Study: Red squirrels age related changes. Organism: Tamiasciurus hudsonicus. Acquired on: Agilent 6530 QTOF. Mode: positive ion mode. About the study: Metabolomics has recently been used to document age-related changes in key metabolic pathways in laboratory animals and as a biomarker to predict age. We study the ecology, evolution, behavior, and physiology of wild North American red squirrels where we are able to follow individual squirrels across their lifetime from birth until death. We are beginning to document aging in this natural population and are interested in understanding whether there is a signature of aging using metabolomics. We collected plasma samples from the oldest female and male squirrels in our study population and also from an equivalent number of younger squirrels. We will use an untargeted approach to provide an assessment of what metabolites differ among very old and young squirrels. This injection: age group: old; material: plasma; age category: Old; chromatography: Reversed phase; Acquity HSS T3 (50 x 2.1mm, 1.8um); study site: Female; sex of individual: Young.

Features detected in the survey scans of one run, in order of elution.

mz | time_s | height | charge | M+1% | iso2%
603.535 | 1718 | 2.5e3 | - | - | -
185.111 | 1720 | 2.5e3 | - | - | -
932.721 | 1721 | 2.9e3 | - | - | -
885.767 | 1722 | 3.0e3 | - | - | -
158.999 | 1723 | 3.5e3 | - | - | -
659.527 | 1725 | 5.5e3 | - | - | -
885.702 | 1725 | 4.0e3 | - | - | -
931.747 | 1728 | 4.0e3 | - | - | -
932.718 | 1730 | 2.5e3 | - | - | -
674.586 | 1732 | 4.2e3 | 1 | 22 | -
371.356 | 1733 | 2.6e3 | - | - | -
928.829 | 1735 | 1.1e4 | - | - | -
680.635 | 1735 | 3.1e3 | - | - | -
927.774 | 1735 | 2.6e3 | - | - | -
829.711 | 1738 | 4.9e3 | 1 | 62 | -
603.535 | 1739 | 2.5e3 | - | - | -
393.298 | 1741 | 4.2e3 | - | - | -
722.592 | 1744 | 3.7e3 | - | - | -
461.365 | 1745 | 2.6e3 | - | - | -
909.766 | 1746 | 3.4e3 | - | - | -
915.803 | 1747 | 2.9e3 | - | - | -
949.732 | 1748 | 2.5e3 | - | - | -
923.014 | 1750 | 4.9e3 | - | - | -
894.701 | 1751 | 3.1e3 | - | - | -
914.812 | 1752 | 4.1e3 | - | - | -
923.748 | 1752 | 2.7e3 | - | - | -
896.738 | 1753 | 2.7e3 | - | - | -
914.794 | 1754 | 3.9e3 | 1 | 73 | -
855.742 | 1755 | 2.5e3 | - | - | -
913.704 | 1757 | 3.7e3 | - | - | -
928.814 | 1758 | 1.1e4 | - | - | -
927.692 | 1758 | 9.1e3 | - | - | -
870.699 | 1761 | 9.0e3 | 1 | 54 | -
915.796 | 1763 | 2.7e3 | - | - | -
290.926 | 1763 | 2.6e3 | - | - | -
935.734 | 1764 | 6.0e3 | 1 | 58 | -
909.758 | 1766 | 3.4e3 | - | - | -
685.551 | 1767 | 3.0e3 | 1 | 50 | -
703.567 | 1768 | 2.9e3 | 1 | 54 | 30
931.729 | 1771 | 3.8e3 | - | - | -
185.111 | 1773 | 2.5e3 | - | - | -
896.709 | 1773 | 3.4e3 | - | - | -
927.706 | 1775 | 8.1e3 | - | - | -
674.612 | 1775 | 5.3e3 | 1 | 23 | -
632.635 | 1776 | 1.1e4 | 1 | 52 | 13
895.702 | 1776 | 4.5e3 | - | - | -
929.761 | 1777 | 9.9e3 | 1 | 65 | -
674.599 | 1779 | 4.0e3 | - | - | -
930.744 | 1781 | 6.9e3 | - | - | -
931.726 | 1781 | 4.2e3 | - | - | -
914.795 | 1784 | 2.7e3 | - | - | -
913.701 | 1788 | 4.5e3 | - | - | -
609.003 | 1795 | 3.0e3 | - | - | -
